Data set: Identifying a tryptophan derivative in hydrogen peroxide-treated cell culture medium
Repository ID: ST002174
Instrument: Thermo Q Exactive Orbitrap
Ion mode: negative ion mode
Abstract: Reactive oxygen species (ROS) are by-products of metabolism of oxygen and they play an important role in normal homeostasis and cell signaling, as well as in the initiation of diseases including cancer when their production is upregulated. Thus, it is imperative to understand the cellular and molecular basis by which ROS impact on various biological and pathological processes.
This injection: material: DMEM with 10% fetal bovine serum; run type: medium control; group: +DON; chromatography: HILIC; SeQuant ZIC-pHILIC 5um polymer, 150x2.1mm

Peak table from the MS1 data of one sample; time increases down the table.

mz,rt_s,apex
175.0729,124,2.5e4
106.0002,124,2.1e4
167.0566,125,1.3e5
84.0444,125,7.9e4
245.1154,125,5.7e4
192.0519,125,3.3e4
219.0995,125,3.3e4
154.9414,125,2.8e4
260.1153,125,2.6e4
248.1151,125,2.6e4
132.0323,125,2.2e4
198.9536,126,7.3e4
126.0549,126,3.0e4
87.0189,126,3.0e4
132.8667,126,2.6e4
158.1258,126,2.3e4
227.0933,127,2.5e4
111.0439,127,2.2e4
83.0377,129,4.2e4
282.1109,131,7.9e4
99.0553,131,5.7e4
232.1201,131,4.3e4
109.0602,131,4.0e4
185.0654,131,3.9e4
250.0366,131,3.3e4
271.0948,131,2.7e4
162.0537,131,2.5e4
161.0539,131,2.4e4
191.0567,133,1.3e5
214.1093,133,8.5e4
148.0870,133,4.8e4
123.0565,133,4.2e4
208.0623,133,4.0e4
254.1047,133,3.2e4
156.9421,133,3.2e4
158.0588,133,2.6e4
131.0703,133,2.6e4
194.0677,133,2.6e4
118.0035,133,2.6e4
136.0142,133,2.5e4
175.0810,133,2.5e4
162.0493,133,2.4e4
188.0934,134,2.2e5
196.0622,134,2.1e5
156.0557,134,1.9e5
239.1048,134,1.9e5
193.0724,134,1.4e5
217.0838,134,1.2e5
242.1044,134,1.0e5
179.0568,134,1.0e5
148.0699,134,8.0e4
174.0413,134,7.5e4
166.9565,134,7.2e4
226.0731,134,6.7e4
249.0893,134,6.6e4
213.0777,134,6.2e4
131.0604,134,6.2e4
222.0781,134,5.8e4
149.0710,134,5.7e4
218.0679,134,5.5e4
281.1157,134,4.7e4
103.0291,134,4.0e4
256.1203,134,3.9e4
276.1003,134,3.8e4
293.1270,134,3.5e4
283.1314,134,3.5e4
271.1313,134,3.5e4
305.1270,134,3.3e4
244.1032,134,3.2e4
265.0955,134,3.1e4
156.0306,134,3.0e4
247.0947,134,3.0e4
224.0686,134,2.8e4
238.0732,134,2.8e4
280.0953,134,2.7e4
231.0884,134,2.6e4
145.0826,134,2.6e4
165.0660,134,2.6e4
189.0411,134,2.5e4
292.1318,134,2.5e4
290.1161,134,2.4e4
182.0927,134,2.4e4
358.8808,134,2.3e4
175.0981,135,6.6e4
106.0995,135,5.9e4
296.1266,135,4.5e4
122.0362,135,4.1e4
259.0948,135,4.0e4
186.0858,135,2.9e4
97.0032,135,2.8e4
145.0191,135,2.7e4
272.0189,135,2.5e4
91.0131,135,2.4e4
107.0557,138,9.6e4
134.9720,138,2.4e4
168.0492,141,4.4e4
139.9745,141,2.7e4
154.9464,142,3.5e4
173.9567,142,2.8e4
293.1758,142,2.5e4
